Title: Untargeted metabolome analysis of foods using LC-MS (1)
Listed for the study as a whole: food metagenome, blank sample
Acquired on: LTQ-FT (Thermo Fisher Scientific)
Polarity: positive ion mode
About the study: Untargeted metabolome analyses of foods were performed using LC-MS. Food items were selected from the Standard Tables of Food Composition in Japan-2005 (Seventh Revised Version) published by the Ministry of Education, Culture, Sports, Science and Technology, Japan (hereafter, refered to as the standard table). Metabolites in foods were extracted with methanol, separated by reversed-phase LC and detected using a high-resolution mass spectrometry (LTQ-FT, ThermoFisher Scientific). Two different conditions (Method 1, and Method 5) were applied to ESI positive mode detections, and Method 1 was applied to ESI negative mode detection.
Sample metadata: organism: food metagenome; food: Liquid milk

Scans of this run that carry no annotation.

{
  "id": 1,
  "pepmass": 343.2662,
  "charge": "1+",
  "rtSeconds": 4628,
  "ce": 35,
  "msms": [[307.3139, 5], [325.3203, 100]]
}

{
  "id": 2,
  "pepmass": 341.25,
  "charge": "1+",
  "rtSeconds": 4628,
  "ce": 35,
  "msms": [[137.1146, 2], [211.1359, 5], [225.9297, 3], [266.7782, 4], [300.1160, 2], [323.2819, 100]]
}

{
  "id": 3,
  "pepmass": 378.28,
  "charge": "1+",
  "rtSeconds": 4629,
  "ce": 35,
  "msms": [[122.9955, 31], [146.9811, 15], [149.0359, 15], [165.0533, 15], [177.1101, 34], [198.9209, 11], [215.8739, 23], [216.9795, 26], [233.9985, 10], [237.2693, 29], [238.1844, 13], [277.8348, 9], [289.3333, 20], [290.1554, 10], [292.1077, 12], [308.1040, 16], [315.2103, 10], [320.3962, 15], [342.7148, 77], [360.2801, 100], [360.9385, 35], [369.4373, 36]]
}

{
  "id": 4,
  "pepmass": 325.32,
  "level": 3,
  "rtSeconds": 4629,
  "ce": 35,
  "msms": [[94.9278, 8], [109.0837, 6], [123.1657, 3], [125.2558, 6], [137.0175, 6], [141.1274, 5], [164.8764, 4], [169.0256, 11], [171.1267, 3], [179.3139, 5], [181.1668, 3], [183.1211, 4], [184.7352, 4], [197.1665, 5], [223.2007, 4], [229.1543, 9], [247.2221, 40], [255.1444, 4], [269.1525, 3], [289.2806, 7], [305.2444, 3], [307.2984, 100]]
}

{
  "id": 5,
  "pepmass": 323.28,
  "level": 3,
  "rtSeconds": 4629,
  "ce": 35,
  "msms": [[92.9876, 7], [106.9916, 16], [121.0899, 25], [133.0939, 10], [134.8981, 11], [159.0309, 8], [167.1962, 8], [169.0517, 25], [182.8847, 11], [192.7156, 15], [196.9741, 20], [207.0933, 16], [211.2139, 16], [223.1395, 7], [227.0872, 12], [239.1917, 12], [245.3441, 28], [247.2773, 19], [263.3041, 14], [267.2277, 6], [295.2068, 11], [305.2444, 100]]
}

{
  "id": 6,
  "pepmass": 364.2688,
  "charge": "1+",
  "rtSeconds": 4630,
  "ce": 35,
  "msms": [[136.9796, 27], [139.1037, 16], [151.0687, 11], [155.0008, 5], [161.0490, 10], [175.1720, 6], [181.1986, 9], [183.1467, 9], [192.1078, 9], [204.8527, 6], [227.1725, 5], [237.1772, 33], [251.3047, 6], [274.1396, 14], [279.1508, 6], [295.1200, 9], [305.2076, 18], [328.9265, 21], [346.0786, 100], [346.6796, 9], [347.3409, 24], [355.9067, 12]]
}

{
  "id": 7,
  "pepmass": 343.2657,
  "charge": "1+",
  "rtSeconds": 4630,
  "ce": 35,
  "msms": [[325.2393, 100]]
}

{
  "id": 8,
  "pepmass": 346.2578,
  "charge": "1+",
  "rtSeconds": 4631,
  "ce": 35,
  "msms": [[131.1459, 11], [151.0452, 20], [161.1431, 17], [193.0399, 8], [195.0612, 5], [199.2083, 7], [201.1985, 24], [208.9741, 13], [211.1074, 15], [225.2610, 6], [227.0465, 11], [233.1481, 13], [241.1334, 9], [255.1298, 9], [269.1894, 12], [272.2330, 5], [293.1621, 61], [297.0673, 23], [299.8134, 23], [305.1274, 7], [310.9987, 100], [329.2259, 5]]
}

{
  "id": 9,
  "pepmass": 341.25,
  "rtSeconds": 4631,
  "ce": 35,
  "msms": [[245.1379, 3], [247.2440, 2], [259.1521, 3], [267.1290, 2], [305.3626, 4], [323.3406, 100]]
}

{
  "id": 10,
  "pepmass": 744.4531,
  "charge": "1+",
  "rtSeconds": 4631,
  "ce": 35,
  "msms": [[269.2003, 4], [308.9781, 6], [313.1809, 6], [325.0677, 4], [338.9777, 4], [507.3079, 3], [551.4888, 4], [595.3826, 8], [621.5255, 5], [697.2379, 10], [705.6360, 2], [709.1302, 9], [727.3474, 100]]
}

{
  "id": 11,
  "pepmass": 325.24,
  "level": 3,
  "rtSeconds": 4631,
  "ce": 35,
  "msms": [[94.9840, 7], [117.1173, 5], [123.0570, 7], [136.8171, 5], [151.0001, 6], [154.8074, 6], [156.8897, 4], [159.0504, 7], [171.1747, 3], [187.1150, 3], [195.0869, 4], [211.1576, 6], [223.1445, 10], [225.1159, 5], [229.1503, 4], [247.2862, 40], [253.2482, 3], [255.2380, 4], [269.3425, 6], [279.1747, 3], [289.3000, 4], [307.2945, 100]]
}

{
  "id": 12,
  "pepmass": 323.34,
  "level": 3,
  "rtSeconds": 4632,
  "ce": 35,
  "msms": [[104.7872, 7], [119.0267, 8], [122.9895, 10], [131.2502, 6], [135.0481, 12], [145.1390, 6], [147.0429, 13], [157.0337, 16], [159.2509, 7], [168.9690, 15], [183.1979, 10], [203.1237, 6], [208.9897, 15], [213.1931, 6], [245.2296, 23], [247.4327, 20], [277.5424, 19], [281.2123, 7], [287.3229, 15], [295.2748, 20], [305.2747, 100], [307.3263, 15]]
}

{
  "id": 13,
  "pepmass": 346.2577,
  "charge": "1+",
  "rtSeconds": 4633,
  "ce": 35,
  "msms": [[119.1471, 11], [137.1062, 19], [138.9665, 9], [179.2331, 15], [180.8923, 16], [197.1248, 14], [217.1725, 15], [221.2215, 9], [235.0284, 14], [241.3011, 9], [251.0391, 12], [253.1634, 11], [256.9602, 9], [275.2585, 72], [279.0825, 14], [283.1239, 9], [297.2267, 23], [299.9415, 16], [310.6773, 100], [315.0538, 22], [328.1544, 94], [329.0458, 58]]
}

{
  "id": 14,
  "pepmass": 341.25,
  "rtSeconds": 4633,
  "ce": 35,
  "msms": [[147.0209, 3], [227.2571, 2], [259.1628, 2], [323.3269, 100]]
}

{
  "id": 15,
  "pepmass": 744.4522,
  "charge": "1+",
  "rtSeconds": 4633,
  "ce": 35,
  "msms": [[387.2985, 21], [400.9656, 10], [445.1549, 13], [640.5478, 14], [683.0972, 9], [709.3983, 5], [727.0500, 100], [727.7685, 4]]
}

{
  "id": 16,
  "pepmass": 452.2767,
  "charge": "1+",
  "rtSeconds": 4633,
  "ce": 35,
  "msms": [[311.3512, 53], [390.9691, 3], [402.9407, 4], [434.2902, 100], [435.4013, 2], [443.9342, 3]]
}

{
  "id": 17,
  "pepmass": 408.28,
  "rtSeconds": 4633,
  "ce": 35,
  "msms": [[123.0131, 7], [162.8627, 12], [164.0767, 6], [170.8444, 17], [199.0524, 16], [227.1461, 18], [233.1075, 9], [265.2602, 18], [267.9677, 14], [273.3193, 41], [287.2477, 13], [319.2930, 8], [323.3218, 71], [365.6733, 39], [367.3285, 11], [372.1467, 21], [372.9655, 38], [390.3775, 100], [391.4386, 36]]
}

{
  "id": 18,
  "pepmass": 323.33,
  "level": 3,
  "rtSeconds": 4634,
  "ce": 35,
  "msms": [[104.9294, 10], [129.1170, 11], [147.0927, 6], [149.0261, 6], [154.9737, 6], [163.1813, 4], [169.0948, 37], [171.1317, 5], [183.0304, 39], [185.0835, 26], [188.8098, 8], [197.2128, 37], [201.2839, 4], [209.1111, 14], [245.3971, 7], [247.3368, 52], [249.1537, 24], [267.2966, 29], [269.9087, 8], [281.2253, 17], [287.5557, 14], [305.1752, 100]]
}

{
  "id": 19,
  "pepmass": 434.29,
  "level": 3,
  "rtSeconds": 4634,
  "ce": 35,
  "msms": [[280.5206, 25], [391.0701, 100], [416.3617, 28]]
}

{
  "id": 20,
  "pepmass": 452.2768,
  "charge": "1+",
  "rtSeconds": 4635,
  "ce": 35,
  "msms": [[273.9865, 3], [311.3477, 22], [391.0365, 7], [424.2441, 3], [434.2024, 100]]
}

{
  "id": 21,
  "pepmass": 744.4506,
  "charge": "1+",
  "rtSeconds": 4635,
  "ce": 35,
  "msms": [[277.2305, 5], [299.2031, 4], [341.7506, 3], [353.3425, 2], [371.2969, 4], [488.7753, 2], [597.7935, 3], [623.2859, 6], [639.6454, 8], [727.3143, 100]]
}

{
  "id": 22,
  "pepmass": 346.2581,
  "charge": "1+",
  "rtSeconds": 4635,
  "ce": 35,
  "msms": [[141.1525, 27], [165.0039, 15], [184.9700, 69], [193.2412, 25], [195.1588, 19], [203.0408, 21], [209.2495, 16], [211.0520, 47], [225.2122, 19], [235.2775, 30], [239.1064, 20], [251.0858, 27], [253.1749, 31], [274.2552, 36], [275.2700, 92], [282.2770, 26], [286.2287, 18], [299.9829, 16], [311.2463, 38], [315.1112, 32], [328.3054, 100], [329.3116, 36]]
}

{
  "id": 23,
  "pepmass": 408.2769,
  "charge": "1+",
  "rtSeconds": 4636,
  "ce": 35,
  "msms": [[171.0117, 6], [187.1952, 6], [203.2517, 5], [227.0641, 6], [259.9362, 3], [267.0781, 7], [269.1948, 9], [287.1167, 8], [318.9680, 10], [323.2965, 20], [338.9407, 4], [341.3787, 7], [355.3010, 6], [359.0334, 21], [364.2650, 10], [367.2238, 5], [373.2588, 6], [390.4140, 100], [391.0241, 4]]
}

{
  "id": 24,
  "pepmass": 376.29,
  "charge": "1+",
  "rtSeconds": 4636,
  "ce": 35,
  "msms": [[137.0223, 75], [193.2404, 44], [215.0710, 26], [230.7506, 12], [280.1742, 19], [305.8276, 9], [310.7060, 18], [312.8140, 16], [315.7846, 28], [327.0629, 63], [334.8453, 26], [341.0285, 75], [345.3301, 23], [349.2089, 31], [358.1225, 43], [359.2080, 100]]
}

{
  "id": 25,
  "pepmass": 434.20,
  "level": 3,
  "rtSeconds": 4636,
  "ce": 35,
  "msms": [[155.1819, 9], [335.1603, 27], [336.4195, 11], [391.0886, 100], [392.3046, 38]]
}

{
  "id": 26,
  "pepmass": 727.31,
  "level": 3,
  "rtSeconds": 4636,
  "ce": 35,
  "msms": [[219.1035, 20], [269.2866, 49], [299.2204, 38], [312.7169, 30], [341.1710, 56], [401.0333, 82], [402.8405, 100], [435.1452, 33], [489.3998, 38], [697.8643, 92]]
}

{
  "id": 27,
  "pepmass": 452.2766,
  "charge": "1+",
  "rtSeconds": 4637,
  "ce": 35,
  "msms": [[113.1320, 3], [175.1485, 2], [274.2241, 2], [311.3029, 51], [391.2653, 3], [434.1423, 100], [434.9786, 2]]
}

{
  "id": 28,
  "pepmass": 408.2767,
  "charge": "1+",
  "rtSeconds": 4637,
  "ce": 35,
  "msms": [[134.9770, 13], [146.8801, 64], [161.0356, 16], [177.1951, 27], [199.1920, 17], [214.9879, 30], [234.2011, 87], [273.2239, 44], [279.0053, 38], [286.7779, 72], [300.7928, 39], [309.9888, 22], [322.1484, 30], [347.8103, 27], [355.1528, 59], [359.3427, 100], [362.3005, 51], [371.0704, 14], [381.3081, 19], [385.3227, 37]]
}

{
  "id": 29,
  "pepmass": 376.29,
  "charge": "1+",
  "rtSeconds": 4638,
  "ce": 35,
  "msms": [[181.0688, 10], [246.1114, 4], [265.1962, 5], [267.2891, 6], [291.3530, 10], [300.0286, 6], [326.9267, 22], [329.9580, 10], [333.1931, 50], [340.3699, 16], [341.2248, 100], [358.1622, 58], [359.1717, 71]]
}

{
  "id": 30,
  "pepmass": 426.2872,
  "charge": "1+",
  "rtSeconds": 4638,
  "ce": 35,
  "msms": [[152.8353, 21], [255.7315, 41], [285.7032, 36], [293.1151, 50], [341.3093, 27], [385.0296, 41], [391.1760, 52], [408.3584, 100]]
}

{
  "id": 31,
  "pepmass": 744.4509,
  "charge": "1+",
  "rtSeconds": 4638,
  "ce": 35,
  "msms": [[219.2176, 3], [354.2601, 2], [384.1526, 2], [398.4097, 3], [440.8623, 6], [463.2289, 5], [487.2077, 3], [491.2900, 3], [508.5094, 2], [684.9452, 5], [714.3029, 3], [727.7695, 7], [728.3886, 100]]
}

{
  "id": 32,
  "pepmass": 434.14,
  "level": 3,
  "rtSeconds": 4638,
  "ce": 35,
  "msms": [[237.2893, 22], [280.1104, 46], [391.1114, 100], [431.5339, 20]]
}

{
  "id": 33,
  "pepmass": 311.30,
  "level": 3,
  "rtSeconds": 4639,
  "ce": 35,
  "msms": [[84.0522, 89], [97.0130, 29], [107.0220, 24], [109.2707, 71], [121.0632, 44], [135.1350, 86], [153.1138, 26], [219.5213, 100], [236.8737, 46]]
}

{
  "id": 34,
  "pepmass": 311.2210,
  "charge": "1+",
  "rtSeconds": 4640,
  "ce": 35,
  "msms": [[155.0427, 3], [253.2593, 6], [275.1791, 12], [293.1964, 100]]
}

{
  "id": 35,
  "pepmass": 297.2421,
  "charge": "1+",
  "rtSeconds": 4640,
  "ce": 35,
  "msms": [[181.0721, 3], [191.1714, 3], [221.2658, 4], [223.1528, 4], [233.2567, 4], [239.2407, 12], [255.2846, 3], [261.1697, 6], [279.2540, 100]]
}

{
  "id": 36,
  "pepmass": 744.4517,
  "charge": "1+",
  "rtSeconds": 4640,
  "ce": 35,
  "msms": [[252.2758, 3], [295.9312, 6], [314.2284, 3], [343.1655, 6], [356.6940, 6], [398.4133, 8], [402.0453, 6], [410.9698, 2], [464.2503, 2], [473.9165, 4], [545.2601, 2], [551.4225, 6], [552.2783, 3], [553.5142, 6], [595.4915, 4], [625.0048, 6], [640.4916, 5], [684.3081, 2], [727.3850, 5], [728.3362, 100]]
}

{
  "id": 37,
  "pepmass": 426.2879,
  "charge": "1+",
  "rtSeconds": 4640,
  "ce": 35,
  "msms": [[137.0814, 22], [143.1566, 31], [151.0431, 21], [185.0260, 35], [224.9752, 18], [227.1222, 58], [233.1558, 11], [244.2803, 25], [267.1473, 19], [280.8908, 29], [299.3136, 14], [308.3269, 32], [314.2718, 20], [338.1345, 22], [357.2915, 15], [390.8593, 34], [408.3029, 90], [409.0587, 100]]
}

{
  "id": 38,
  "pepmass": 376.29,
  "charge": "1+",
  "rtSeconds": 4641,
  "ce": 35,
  "msms": [[113.1503, 16], [144.8568, 12], [182.9718, 12], [185.0863, 8], [193.1005, 10], [212.9575, 17], [237.1035, 8], [261.2014, 9], [281.3423, 7], [290.3492, 6], [291.3568, 24], [310.0637, 11], [316.3171, 11], [327.2184, 21], [332.9824, 5], [341.1301, 100], [344.9030, 9], [354.9832, 5], [356.0039, 14], [357.3731, 7], [359.2181, 71], [366.8012, 6]]
}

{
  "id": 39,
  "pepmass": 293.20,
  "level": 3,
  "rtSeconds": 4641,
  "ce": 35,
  "msms": [[110.9202, 6], [118.9791, 6], [141.2109, 4], [175.0643, 10], [183.0754, 12], [191.1117, 19], [197.1216, 20], [221.1850, 10], [233.0275, 12], [235.2276, 28], [239.3349, 5], [256.8207, 6], [275.2693, 100]]
}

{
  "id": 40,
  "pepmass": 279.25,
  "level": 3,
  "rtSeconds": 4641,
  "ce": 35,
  "msms": [[81.0339, 7], [97.1497, 7], [137.2912, 8], [138.9952, 15], [140.9698, 31], [147.1331, 5], [151.1336, 7], [158.0394, 6], [159.0235, 9], [161.2424, 7], [177.0844, 8], [195.0836, 9], [203.5464, 34], [217.3733, 9], [221.1762, 48], [235.2792, 5], [237.3503, 6], [243.1883, 56], [261.3613, 100]]
}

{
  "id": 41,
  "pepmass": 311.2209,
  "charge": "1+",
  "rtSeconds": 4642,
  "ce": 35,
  "msms": [[152.8909, 5], [197.1283, 3], [211.1789, 9], [235.2239, 8], [251.2719, 3], [253.2117, 11], [265.1179, 12], [275.2996, 10], [293.2862, 100]]
}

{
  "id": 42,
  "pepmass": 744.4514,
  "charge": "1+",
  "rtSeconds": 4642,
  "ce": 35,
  "msms": [[264.0698, 3], [309.0270, 4], [313.3640, 3], [354.3400, 16], [384.9904, 3], [397.2461, 5], [441.3131, 4], [448.0668, 2], [489.1255, 3], [490.1054, 9], [508.5931, 3], [577.2835, 2], [615.1684, 3], [624.3074, 9], [640.4786, 10], [684.3525, 7], [691.3509, 3], [701.6425, 3], [721.6879, 8], [727.6198, 25], [728.3550, 100], [728.9904, 3]]
}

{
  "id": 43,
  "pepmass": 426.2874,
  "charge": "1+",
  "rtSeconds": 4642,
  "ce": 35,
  "msms": [[135.0303, 7], [173.0112, 12], [181.2065, 7], [227.2617, 12], [237.1991, 15], [245.2449, 12], [281.0872, 6], [291.2476, 6], [293.2084, 4], [301.7082, 51], [307.3322, 17], [308.3457, 7], [322.2476, 6], [336.2743, 34], [363.3891, 9], [366.2237, 17], [384.3009, 30], [390.9589, 19], [396.2173, 8], [407.8984, 100]]
}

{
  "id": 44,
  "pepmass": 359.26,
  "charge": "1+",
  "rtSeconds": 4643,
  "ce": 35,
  "msms": [[247.2097, 6], [251.3090, 12], [265.1310, 8], [313.3131, 2], [341.2316, 100]]
}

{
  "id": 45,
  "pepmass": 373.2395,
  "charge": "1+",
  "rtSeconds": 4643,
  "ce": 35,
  "msms": [[159.0630, 5], [182.9134, 5], [193.1071, 5], [214.1126, 8], [252.1279, 7], [257.0479, 14], [269.0520, 2], [273.7151, 3], [279.1617, 20], [311.0090, 17], [327.2134, 6], [329.1782, 6], [337.2818, 15], [354.6746, 28], [355.3616, 100], [356.0514, 4], [362.4041, 7]]
}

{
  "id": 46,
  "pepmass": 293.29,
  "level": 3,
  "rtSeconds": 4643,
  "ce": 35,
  "msms": [[99.0052, 3], [110.7619, 9], [113.0249, 4], [163.3451, 3], [183.0252, 2], [193.2718, 4], [197.0878, 4], [209.3494, 12], [217.2678, 3], [221.2929, 11], [229.3112, 3], [233.1334, 17], [235.2645, 3], [237.4608, 6], [251.1487, 6], [257.1377, 21], [265.5484, 9], [275.1974, 100]]
}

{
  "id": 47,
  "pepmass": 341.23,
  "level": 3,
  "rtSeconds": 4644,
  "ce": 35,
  "msms": [[107.1481, 14], [124.9398, 8], [156.9944, 8], [169.0293, 8], [173.4010, 6], [187.3046, 14], [196.8098, 35], [233.3764, 18], [271.0620, 16], [277.3479, 8], [287.4579, 9], [299.6363, 15], [305.1277, 9], [323.3364, 100]]
}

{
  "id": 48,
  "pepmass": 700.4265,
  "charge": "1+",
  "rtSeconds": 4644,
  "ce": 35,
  "msms": [[223.1949, 2], [268.8687, 6], [295.1131, 6], [309.2327, 4], [357.2529, 3], [400.9194, 6], [407.9756, 3], [427.4922, 2], [462.9559, 6], [539.6327, 13], [577.4222, 3], [579.6074, 14], [595.2101, 5], [625.1245, 2], [639.2341, 3], [650.2363, 3], [664.7967, 4], [677.3467, 4], [683.2623, 100], [691.0479, 6]]
}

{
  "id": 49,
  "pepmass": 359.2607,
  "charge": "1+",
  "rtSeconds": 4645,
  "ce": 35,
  "msms": [[115.0796, 4], [150.9910, 3], [160.0900, 4], [207.1436, 2], [225.0916, 2], [247.1555, 9], [251.1942, 33], [253.0310, 3], [265.2925, 12], [290.3636, 6], [323.2328, 2], [341.2488, 100]]
}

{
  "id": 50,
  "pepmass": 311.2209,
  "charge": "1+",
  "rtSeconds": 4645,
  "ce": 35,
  "msms": [[183.0936, 2], [185.1140, 3], [194.9369, 3], [211.1254, 5], [227.1011, 4], [235.1743, 3], [239.0760, 2], [251.1273, 3], [253.1201, 8], [265.0924, 2], [275.2363, 15], [284.0941, 2], [293.2056, 100]]
}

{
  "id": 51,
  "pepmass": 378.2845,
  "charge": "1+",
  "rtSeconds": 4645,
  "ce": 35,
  "msms": [[112.9309, 8], [116.9966, 10], [124.9796, 8], [132.8793, 11], [144.9785, 43], [151.0202, 12], [153.0390, 14], [165.9092, 11], [171.0713, 16], [197.0602, 14], [222.9686, 11], [231.8742, 10], [250.9281, 10], [288.2850, 8], [289.0628, 10], [292.3520, 8], [328.2367, 11], [329.0220, 20], [343.1027, 30], [357.2458, 9], [360.1985, 100], [360.9134, 36]]
}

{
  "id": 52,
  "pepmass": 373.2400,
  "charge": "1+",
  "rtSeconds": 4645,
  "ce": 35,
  "msms": [[131.0255, 3], [169.1302, 4], [173.0188, 4], [174.9067, 4], [195.0194, 3], [196.9021, 4], [211.1341, 3], [217.0858, 3], [228.9226, 5], [231.1347, 3], [265.2546, 8], [279.1745, 14], [281.2813, 15], [294.8305, 2], [327.1530, 11], [332.1747, 4], [337.3259, 10], [342.0415, 12], [355.1623, 100], [356.0836, 9], [356.8278, 3], [358.3626, 3]]
}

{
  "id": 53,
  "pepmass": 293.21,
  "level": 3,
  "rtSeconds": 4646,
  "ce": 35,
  "msms": [[93.2320, 55], [97.0115, 18], [235.2591, 70], [241.2031, 49], [257.2355, 35], [264.3316, 100], [275.2870, 24], [288.8638, 22]]
}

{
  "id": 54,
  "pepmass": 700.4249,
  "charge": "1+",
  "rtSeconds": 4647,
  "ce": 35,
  "msms": [[255.2717, 6], [264.9382, 2], [299.2014, 8], [353.0723, 3], [418.0855, 7], [447.3577, 5], [486.3945, 5], [489.2836, 9], [551.2918, 14], [579.5317, 5], [595.4431, 3], [664.0776, 3], [665.1260, 3], [683.2049, 100], [683.8469, 6]]
}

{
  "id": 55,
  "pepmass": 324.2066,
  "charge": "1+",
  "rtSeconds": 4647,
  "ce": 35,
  "msms": [[268.2003, 100]]
}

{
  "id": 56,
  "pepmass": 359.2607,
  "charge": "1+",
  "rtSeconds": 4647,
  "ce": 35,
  "msms": [[247.2077, 8], [251.1554, 19], [265.2068, 17], [318.1060, 3], [323.1600, 3], [341.3427, 100]]
}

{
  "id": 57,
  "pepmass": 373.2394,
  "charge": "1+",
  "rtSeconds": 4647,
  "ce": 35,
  "msms": [[139.9584, 15], [149.1374, 9], [173.2216, 17], [203.1996, 10], [214.9075, 32], [224.2314, 9], [239.2181, 17], [243.2230, 40], [265.1294, 53], [267.3217, 12], [268.9022, 32], [279.2885, 37], [281.1440, 38], [315.3432, 9], [319.3337, 18], [325.3460, 11], [327.0824, 9], [337.2849, 28], [342.1288, 16], [354.7275, 37], [355.3527, 100], [356.3940, 35]]
}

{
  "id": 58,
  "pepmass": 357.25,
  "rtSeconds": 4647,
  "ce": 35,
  "msms": [[146.9942, 3], [263.2303, 9], [266.9691, 2], [278.8388, 2], [308.3784, 2], [315.2456, 3], [321.3870, 9], [339.2745, 100]]
}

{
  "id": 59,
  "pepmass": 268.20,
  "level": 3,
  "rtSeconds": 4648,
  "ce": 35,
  "msms": [[212.1404, 100], [252.2311, 9]]
}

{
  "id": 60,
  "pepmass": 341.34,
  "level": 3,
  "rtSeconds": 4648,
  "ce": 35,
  "msms": [[106.9293, 31], [109.1350, 27], [120.8781, 20], [123.6882, 17], [137.2723, 14], [149.2623, 7], [159.2058, 20], [177.6155, 11], [203.0114, 12], [205.0067, 34], [233.1332, 77], [251.2798, 6], [255.2954, 7], [257.2460, 21], [323.1383, 100], [323.7992, 8]]
}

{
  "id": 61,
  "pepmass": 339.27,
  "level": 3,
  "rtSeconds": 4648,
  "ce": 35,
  "msms": [[141.0120, 5], [147.0955, 20], [171.1198, 25], [184.9611, 6], [199.1703, 7], [211.3009, 4], [243.2200, 4], [245.2876, 13], [257.2927, 7], [263.2370, 4], [295.3576, 16], [321.2816, 100]]
}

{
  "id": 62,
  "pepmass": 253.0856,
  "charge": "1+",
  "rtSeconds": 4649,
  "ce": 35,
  "msms": [[94.9951, 13], [109.0488, 4], [128.9828, 8], [141.1129, 7], [151.0064, 100], [154.0273, 4], [160.8847, 5], [165.1159, 12], [167.0379, 7], [170.8127, 10], [179.1592, 15], [183.0595, 7], [189.2239, 6], [191.2071, 5], [193.2470, 6], [208.8737, 5], [217.0399, 29], [221.0568, 4], [225.2146, 21], [235.1271, 54], [238.0905, 23], [238.8135, 7]]
}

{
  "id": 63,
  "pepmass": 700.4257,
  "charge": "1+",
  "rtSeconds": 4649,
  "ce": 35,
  "msms": [[225.2331, 7], [237.1782, 2], [254.8105, 4], [264.9071, 4], [313.1684, 8], [323.1349, 5], [324.9770, 3], [353.3192, 4], [357.0217, 2], [457.8058, 6], [463.4874, 3], [596.5347, 4], [640.7922, 4], [679.3665, 8], [683.3181, 100]]
}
